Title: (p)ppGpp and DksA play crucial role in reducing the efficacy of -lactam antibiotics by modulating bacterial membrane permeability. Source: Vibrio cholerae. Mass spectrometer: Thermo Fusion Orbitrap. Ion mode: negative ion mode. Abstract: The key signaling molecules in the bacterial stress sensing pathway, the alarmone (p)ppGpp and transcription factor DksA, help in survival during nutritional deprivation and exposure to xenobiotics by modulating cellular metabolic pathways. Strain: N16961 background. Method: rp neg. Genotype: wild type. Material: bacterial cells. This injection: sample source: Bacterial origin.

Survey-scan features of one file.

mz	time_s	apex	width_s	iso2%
269.9555	85	1.2e4	11	-
333.9818	85	9.9e3	7	-
198.9364	85	9.9e3	96	-
236.9993	85	9.2e3	11	-
250.9530	85	7.3e3	7	-
232.0075	85	7.2e3	9	-
380.9402	85	7.1e3	7	-
335.9426	85	7.0e3	7	-
240.9241	85	6.9e3	7	-
234.0621	85	6.8e3	12	-
461.9759	85	6.6e3	9	-
274.9166	85	6.5e3	7	-
204.9885	85	6.2e3	7	-
352.9065	85	6.2e3	7	-
303.9359	85	6.0e3	7	-
247.8975	85	5.8e3	7	-
181.9471	85	4.5e3	14	-
420.0095	85	3.8e3	12	-
150.9162	85	3.4e3	27	-
134.8659	86	2.1e4	46	-
215.0174	86	1.7e4	11	-
246.9550	86	8.5e3	9	-
536.8229	86	6.1e3	55	-
311.8519	86	5.2e3	48	-
168.8361	86	4.7e3	21	-
447.0284	86	4.2e3	7	-
336.8589	86	3.0e3	11	-
384.0329	88	2.7e4	14	-
245.9470	88	2.1e4	21	-
148.9187	88	1.6e4	78	-
123.9463	88	1.2e4	180	-
218.0670	88	8.9e3	14	-
452.0203	88	8.5e3	11	-
101.9408	88	8.4e3	97	-
119.9074	88	6.2e3	104	-
85.0293	88	6.0e3	35	-
237.8977	88	3.9e3	16	-
209.9268	88	3.2e3	16	-
104.9280	88	3.0e3	11	-
136.8630	90	1.4e4	19	-
309.8565	90	1.2e4	65	-
260.9164	90	1.2e4	67	-
163.8973	90	8.5e3	50	-
224.9089	90	8.2e3	51	-
90.7731	90	7.0e3	65	-
128.8779	90	5.2e3	16	-
232.9445	90	4.5e3	41	-
159.8867	90	4.2e3	27	-
154.9281	90	3.8e3	37	-
220.8451	90	3.5e3	28	-
153.8684	90	3.1e3	18	-
252.9164	92	3.4e4	165	-
245.8949	92	1.5e4	18	-
226.9093	92	1.5e4	16	-
189.9315	92	1.1e4	78	-
261.8511	92	9.9e3	50	-
91.0115	92	9.7e3	53	-
262.9119	92	6.3e3	60	-
284.8383	92	5.3e3	67	-
196.9438	92	4.9e3	64	-
303.1199	92	4.4e3	16	-
171.1026	92	4.2e3	51	-
172.8301	92	3.1e3	11	-
307.8561	93	2.2e4	55	-
237.9304	93	1.0e4	191	-
186.9340	93	6.4e3	58	-
297.9794	93	6.4e3	12	-
228.9047	93	4.9e3	19	-
186.9294	93	4.6e3	14	-
367.9066	93	4.3e3	41	-
146.9313	93	3.6e3	34	-
173.1182	93	3.0e3	44	-
169.8336	93	3.0e3	18	-
369.8442	93	2.9e3	14	-
194.9243	95	2.1e4	81	-
205.9359	95	1.6e4	157	-
164.9474	95	1.2e4	65	-
284.0625	95	8.3e3	11	-
232.8587	95	7.5e3	48	-
112.0402	95	7.2e3	12	-
338.8592	95	5.1e3	50	-
234.8558	95	5.1e3	108	-
377.8440	95	4.9e3	50	-
379.9063	95	4.9e3	11	-
117.9357	95	4.0e3	50	-
189.8615	95	3.2e3	9	-
357.9243	97	2.4e4	14	-
221.0667	97	2.3e4	14	-
213.0017	97	1.8e4	14	-
173.9261	97	1.7e4	50	-
171.0298	97	1.4e4	21	-
275.9975	97	1.3e4	14	-
279.9081	97	1.2e4	16	-
348.8593	97	1.2e4	80	-
257.0435	97	1.2e4	12	-
129.9362	97	1.1e4	53	-
209.9190	97	1.0e4	60	-
287.9416	97	9.3e3	12	-
167.0210	97	9.1e3	12	-
312.9268	97	8.8e3	16	-
